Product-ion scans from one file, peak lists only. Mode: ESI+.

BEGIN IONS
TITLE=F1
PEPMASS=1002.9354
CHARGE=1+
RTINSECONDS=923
100.072 78
214.851 84
463.107 83
467.992 82
499.654 88
586.106 100
END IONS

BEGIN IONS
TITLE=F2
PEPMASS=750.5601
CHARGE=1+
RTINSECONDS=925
59.049 3
62.960 2
70.030 2
88.112 100
282.876 3
404.782 2
565.606 2
582.134 2
684.393 3
688.219 3
734.056 3
END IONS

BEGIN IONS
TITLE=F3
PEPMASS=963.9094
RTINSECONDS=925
102.090 56
242.010 61
292.828 65
334.011 70
662.614 88
689.639 100
786.063 73
END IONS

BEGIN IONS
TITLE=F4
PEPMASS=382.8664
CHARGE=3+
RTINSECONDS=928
142.948 9
164.930 66
244.896 6
262.907 18
266.878 41
284.889 100
346.845 3
364.856 5
382.866 2
END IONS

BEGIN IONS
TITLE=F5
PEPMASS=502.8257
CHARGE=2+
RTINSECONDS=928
88.112 21
91.366 3
153.997 1
164.930 28
167.324 1
262.909 3
266.878 18
284.889 64
288.860 3
306.870 14
368.827 25
382.866 5
386.837 100
404.848 86
404.903 2
453.515 1
539.585 2
596.628 1
635.176 1
710.750 1
933.170 2
977.257 1
END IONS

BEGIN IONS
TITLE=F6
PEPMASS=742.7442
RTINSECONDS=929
331.341 5
354.887 4
408.817 5
426.829 8
510.770 28
528.779 100
546.791 66
END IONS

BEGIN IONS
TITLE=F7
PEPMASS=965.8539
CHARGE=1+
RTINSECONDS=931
136.860 9
225.231 10
488.276 9
693.987 10
709.331 10
925.195 9
959.419 10
965.858 100
END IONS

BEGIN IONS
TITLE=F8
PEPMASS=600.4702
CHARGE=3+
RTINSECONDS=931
124.173 1
133.086 21
154.566 1
164.931 3
177.112 14
192.723 2
221.138 4
251.205 2
267.864 2
284.889 11
297.578 2
314.974 2
355.563 2
382.868 2
386.837 29
404.848 100
415.254 44
542.947 3
600.470 5
709.439 3
END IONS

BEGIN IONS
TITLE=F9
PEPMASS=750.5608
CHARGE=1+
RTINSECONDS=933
75.075 2
79.017 2
88.112 100
120.935 2
244.047 2
646.893 2
END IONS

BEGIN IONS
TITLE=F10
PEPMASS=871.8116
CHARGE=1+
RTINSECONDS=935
548.467 5
657.811 6
842.484 5
871.810 100
END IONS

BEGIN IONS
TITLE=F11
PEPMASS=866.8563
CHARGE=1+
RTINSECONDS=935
71.086 73
85.101 46
88.112 37
240.035 33
352.946 33
391.172 31
565.559 36
593.595 100
848.563 31
END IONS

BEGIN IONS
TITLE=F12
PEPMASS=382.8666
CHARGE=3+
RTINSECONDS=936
91.374 2
142.948 7
164.930 67
244.896 5
262.907 16
266.879 44
284.889 100
346.844 4
364.855 5
382.867 2
END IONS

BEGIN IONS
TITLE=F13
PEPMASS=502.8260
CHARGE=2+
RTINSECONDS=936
88.112 22
105.588 1
143.848 1
164.930 27
244.520 2
266.878 16
284.889 59
288.861 2
306.870 11
346.847 1
364.854 2
368.827 25
382.865 2
386.838 100
404.848 71
546.301 1
893.147 2
896.200 1
949.529 1
END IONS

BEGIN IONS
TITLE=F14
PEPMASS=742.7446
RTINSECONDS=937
55.931 4
59.050 9
67.062 5
426.830 10
448.807 8
510.767 42
528.779 100
546.790 70
END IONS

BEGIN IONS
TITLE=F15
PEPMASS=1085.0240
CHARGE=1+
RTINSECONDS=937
88.112 100
134.109 4
489.717 5
673.242 5
END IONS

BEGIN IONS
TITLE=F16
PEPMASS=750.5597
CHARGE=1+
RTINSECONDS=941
88.112 100
112.947 2
267.988 2
319.280 3
623.219 2
END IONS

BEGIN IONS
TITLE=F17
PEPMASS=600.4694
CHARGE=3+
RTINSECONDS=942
124.079 1
133.086 22
147.610 1
148.733 1
164.930 2
166.615 2
177.112 7
284.890 11
307.627 2
368.830 2
371.228 2
376.519 2
386.838 32
404.848 100
415.254 37
502.824 2
600.474 10
1015.114 3
1055.256 3
1288.146 2
END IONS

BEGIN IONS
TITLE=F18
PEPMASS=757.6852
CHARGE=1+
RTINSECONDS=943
64.883 11
172.203 15
335.067 13
372.667 15
757.688 100
END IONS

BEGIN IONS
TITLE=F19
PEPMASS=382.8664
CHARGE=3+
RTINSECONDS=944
91.374 2
142.948 8
164.930 69
244.896 6
262.907 18
266.879 45
284.889 100
346.846 4
364.856 6
382.867 2
END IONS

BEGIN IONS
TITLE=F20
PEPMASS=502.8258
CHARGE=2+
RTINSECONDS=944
74.038 1
88.112 21
92.040 1
144.770 1
164.930 28
262.909 2
266.879 18
284.857 2
284.889 58
288.861 3
306.871 13
364.853 2
368.827 26
382.866 2
386.837 100
404.848 78
432.348 1
542.759 1
559.117 1
633.552 1
667.962 1
END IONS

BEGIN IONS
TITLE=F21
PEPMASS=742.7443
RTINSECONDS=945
59.050 9
90.116 5
426.829 12
448.815 7
477.095 6
510.769 41
521.032 7
528.778 100
546.789 79
723.981 6
END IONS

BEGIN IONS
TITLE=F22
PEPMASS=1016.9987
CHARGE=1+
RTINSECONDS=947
88.112 100
178.797 8
272.047 8
292.788 8
366.183 7
469.555 7
619.863 8
713.442 8
749.074 8
END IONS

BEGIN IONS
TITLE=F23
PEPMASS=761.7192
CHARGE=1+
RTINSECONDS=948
56.917 12
67.090 12
112.126 17
143.955 14
147.118 20
201.165 25
203.076 15
213.165 21
320.274 16
367.336 100
534.414 16
736.766 17
END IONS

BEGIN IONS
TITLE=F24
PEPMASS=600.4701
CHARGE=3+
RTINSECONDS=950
124.074 2
133.086 25
164.932 2
167.020 2
171.446 2
174.058 2
174.726 2
177.112 13
194.363 2
284.890 9
357.104 3
382.868 4
386.837 33
404.848 100
415.254 50
448.305 3
502.827 3
600.469 9
773.336 3
776.974 3
END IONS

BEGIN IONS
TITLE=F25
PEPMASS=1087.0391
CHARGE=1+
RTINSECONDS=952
88.112 100
109.986 4
185.924 4
218.955 4
964.322 5
END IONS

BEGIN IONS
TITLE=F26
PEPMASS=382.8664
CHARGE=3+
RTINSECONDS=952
142.948 9
164.930 67
244.897 6
262.907 18
266.878 44
284.889 100
346.844 5
364.856 5
382.865 3
END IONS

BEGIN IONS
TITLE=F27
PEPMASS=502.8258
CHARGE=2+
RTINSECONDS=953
85.481 1
88.112 24
89.811 1
111.938 1
164.930 24
262.907 2
266.878 16
284.889 53
288.860 3
306.872 14
368.827 25
382.867 5
386.837 100
404.848 80
404.903 2
707.027 1
END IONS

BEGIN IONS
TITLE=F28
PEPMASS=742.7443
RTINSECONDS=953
59.049 5
88.007 4
133.016 4
160.045 4
200.209 4
324.256 6
332.062 5
408.819 9
426.823 7
510.768 36
528.779 100
532.616 5
546.791 56
598.701 5
END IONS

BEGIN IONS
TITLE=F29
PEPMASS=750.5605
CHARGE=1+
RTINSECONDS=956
71.086 1
78.086 2
88.112 100
137.977 2
175.105 2
212.235 2
214.941 2
642.094 2
END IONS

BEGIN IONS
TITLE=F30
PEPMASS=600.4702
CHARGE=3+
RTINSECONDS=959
133.086 22
140.684 1
177.112 12
179.146 2
221.139 3
259.976 2
263.966 2
284.890 11
347.487 2
368.829 2
382.868 3
386.839 27
404.848 100
415.254 39
462.133 2
502.822 3
600.472 5
1308.287 3
1486.558 3
1634.089 3
END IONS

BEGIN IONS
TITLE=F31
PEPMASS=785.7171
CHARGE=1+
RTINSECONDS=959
59.049 100
191.964 75
198.110 76
346.707 75
501.353 67
END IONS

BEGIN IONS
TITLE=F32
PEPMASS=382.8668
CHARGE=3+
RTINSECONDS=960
142.948 8
164.930 67
244.897 6
262.907 19
266.879 41
284.889 100
346.845 5
364.855 6
382.865 2
END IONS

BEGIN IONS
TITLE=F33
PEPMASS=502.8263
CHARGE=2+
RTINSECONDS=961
81.705 1
88.112 20
135.411 1
137.872 1
164.930 24
219.393 1
259.172 1
262.908 2
266.879 18
284.889 54
288.860 3
306.872 11
359.408 1
368.827 25
382.864 2
386.837 100
404.848 74
END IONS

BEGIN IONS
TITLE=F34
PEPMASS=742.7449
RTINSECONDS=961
237.077 7
389.152 6
426.827 21
492.759 7
510.766 49
528.780 100
546.789 68
END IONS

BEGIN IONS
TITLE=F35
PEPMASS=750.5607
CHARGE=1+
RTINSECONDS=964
59.893 2
88.112 100
180.061 2
308.964 2
END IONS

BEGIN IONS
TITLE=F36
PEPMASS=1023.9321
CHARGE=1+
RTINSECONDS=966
71.369 5
75.217 5
84.433 5
148.281 6
159.293 6
246.254 6
281.649 6
337.517 6
1023.934 100
END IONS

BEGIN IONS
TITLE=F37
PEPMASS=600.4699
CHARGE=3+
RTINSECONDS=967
125.280 1
133.086 23
177.112 10
179.902 2
200.433 2
217.661 2
246.027 2
256.753 2
284.889 5
371.553 3
386.837 34
404.848 100
415.255 40
482.403 2
543.302 2
588.850 2
600.472 10
648.967 3
1030.652 3
1033.133 3
1091.324 3
1546.657 3
END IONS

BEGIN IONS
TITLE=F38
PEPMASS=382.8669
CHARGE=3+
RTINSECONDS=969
142.948 8
164.930 71
244.897 7
262.907 17
266.879 48
284.889 100
346.846 5
364.856 5
382.866 3
END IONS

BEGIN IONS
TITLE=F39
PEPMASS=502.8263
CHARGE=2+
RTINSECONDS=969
88.112 24
164.930 24
165.895 1
196.268 1
223.619 1
262.907 2
266.879 20
284.889 62
288.861 5
306.872 13
315.049 1
315.970 1
346.220 1
368.826 23
382.866 4
386.838 100
404.848 75
442.139 1
858.449 1
END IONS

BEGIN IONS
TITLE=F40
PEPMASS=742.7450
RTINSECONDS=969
59.050 8
98.005 6
124.984 5
211.924 5
426.832 12
495.174 6
506.793 7
510.769 43
528.779 100
546.788 59
733.889 6
END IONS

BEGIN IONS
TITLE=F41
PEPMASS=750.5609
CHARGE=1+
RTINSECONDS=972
87.993 2
88.112 100
89.005 2
113.973 2
179.073 2
END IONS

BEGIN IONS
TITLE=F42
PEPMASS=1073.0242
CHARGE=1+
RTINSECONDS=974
95.086 14
268.744 13
551.514 16
577.521 84
605.548 29
771.718 20
773.732 74
799.760 100
842.407 19
END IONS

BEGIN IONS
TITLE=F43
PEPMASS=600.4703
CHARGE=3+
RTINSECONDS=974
126.845 1
133.086 19
150.861 2
156.492 1
157.198 1
159.650 1
162.155 1
164.931 3
177.112 14
284.889 5
368.829 3
386.837 37
404.848 100
412.968 2
415.256 32
600.471 14
728.454 3
1265.392 3
END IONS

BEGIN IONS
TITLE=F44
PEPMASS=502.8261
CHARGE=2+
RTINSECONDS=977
88.112 23
134.607 1
164.930 30
262.907 2
266.878 18
284.889 57
288.862 2
306.870 9
364.856 1
368.826 22
382.867 2
386.838 100
404.848 82
404.902 2
431.562 1
635.585 1
824.630 1
831.006 1
END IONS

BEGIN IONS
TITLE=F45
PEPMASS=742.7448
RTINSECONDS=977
59.050 6
63.057 5
66.078 5
280.789 5
365.834 6
406.997 6
426.832 10
488.786 6
492.762 7
510.767 50
528.778 100
546.790 57
588.324 6
END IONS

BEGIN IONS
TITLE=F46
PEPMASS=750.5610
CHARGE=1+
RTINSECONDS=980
88.112 100
109.945 2
146.031 2
435.961 2
480.821 2
496.105 2
647.840 2
END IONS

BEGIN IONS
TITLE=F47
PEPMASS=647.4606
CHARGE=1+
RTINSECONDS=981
106.001 3
211.145 3
324.715 3
544.034 3
647.459 100
END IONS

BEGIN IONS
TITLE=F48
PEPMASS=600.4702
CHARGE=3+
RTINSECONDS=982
133.086 21
164.930 3
171.734 2
177.112 15
207.649 2
221.139 3
262.444 2
284.889 4
307.476 2
368.828 3
386.837 26
404.848 100
415.254 45
415.299 3
452.666 2
466.165 2
502.823 3
600.471 11
942.212 3
992.195 3
1106.206 3
END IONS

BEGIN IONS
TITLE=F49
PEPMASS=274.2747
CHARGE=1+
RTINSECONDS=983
150.906 1
274.274 100
END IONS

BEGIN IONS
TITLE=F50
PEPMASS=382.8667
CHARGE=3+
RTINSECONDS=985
142.948 9
164.930 70
244.897 7
262.907 17
266.879 43
284.889 100
346.845 4
364.856 5
382.865 3
END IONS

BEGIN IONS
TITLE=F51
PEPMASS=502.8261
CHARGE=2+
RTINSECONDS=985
71.408 1
71.442 1
79.778 1
88.112 27
106.550 1
117.053 1
164.930 27
186.681 1
262.907 2
266.879 20
284.857 2
284.889 61
288.861 3
306.870 14
368.827 22
382.867 2
386.838 100
404.848 83
425.080 1
END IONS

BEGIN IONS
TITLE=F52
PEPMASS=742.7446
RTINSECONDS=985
59.049 9
142.948 7
181.872 5
345.917 6
386.835 5
409.206 6
419.210 5
426.829 11
510.767 32
528.778 100
546.788 68
END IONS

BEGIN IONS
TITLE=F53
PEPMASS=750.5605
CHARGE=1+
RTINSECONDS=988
65.099 2
87.990 2
88.112 100
144.056 2
173.173 2
188.991 2
238.214 2
243.726 2
354.326 2
469.343 2
510.598 2
END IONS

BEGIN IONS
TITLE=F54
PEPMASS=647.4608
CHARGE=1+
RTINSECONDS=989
59.907 2
219.077 3
300.831 3
441.295 3
647.460 100
END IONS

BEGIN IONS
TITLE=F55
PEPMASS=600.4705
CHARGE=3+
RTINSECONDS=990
133.086 30
142.287 2
151.682 2
160.331 2
164.930 3
177.112 15
186.794 2
192.187 2
221.139 4
244.371 2
284.889 10
386.837 36
404.848 100
415.254 49
437.484 2
534.363 3
600.471 14
674.550 3
914.641 3
914.850 3
1042.525 3
END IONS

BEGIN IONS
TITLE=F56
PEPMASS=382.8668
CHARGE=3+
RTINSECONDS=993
91.367 2
142.948 8
164.930 64
244.897 6
262.907 18
266.879 44
284.889 100
346.845 5
364.855 6
382.866 2
END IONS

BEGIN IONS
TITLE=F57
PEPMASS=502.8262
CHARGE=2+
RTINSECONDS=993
88.112 21
91.374 7
122.215 1
164.930 24
170.483 1
238.482 1
262.907 2
266.878 19
279.507 1
284.858 2
284.889 56
288.861 2
301.603 1
306.871 14
368.827 23
382.865 3
386.838 100
388.806 1
404.848 77
642.716 1
968.173 1
973.083 1
END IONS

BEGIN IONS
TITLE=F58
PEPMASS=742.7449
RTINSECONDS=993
59.050 11
326.776 6
393.671 6
408.819 7
426.831 11
510.767 35
528.780 100
546.789 72
608.746 6
END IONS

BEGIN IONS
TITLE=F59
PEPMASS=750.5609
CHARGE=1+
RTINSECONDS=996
59.049 3
82.992 2
88.112 100
115.076 3
136.898 2
152.037 2
169.874 2
186.117 2
314.255 2
END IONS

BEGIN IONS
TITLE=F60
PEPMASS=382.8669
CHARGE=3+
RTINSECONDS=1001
142.948 8
164.930 70
244.897 6
262.907 19
266.879 45
284.889 100
346.847 4
364.856 5
382.866 2
END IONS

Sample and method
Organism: Homo sapiens
Instrument: Thermo Q Exactive Orbitrap
This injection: material: prostate cancer cells; extract: butanol-methanol 1:1; genotype: wild type control; strain: 22Rv1; condition: 22rv1_CTL; chromatography: Reversed phase; Acquity CSH C18 (100 x 2.1mm, 1.7um)
Project: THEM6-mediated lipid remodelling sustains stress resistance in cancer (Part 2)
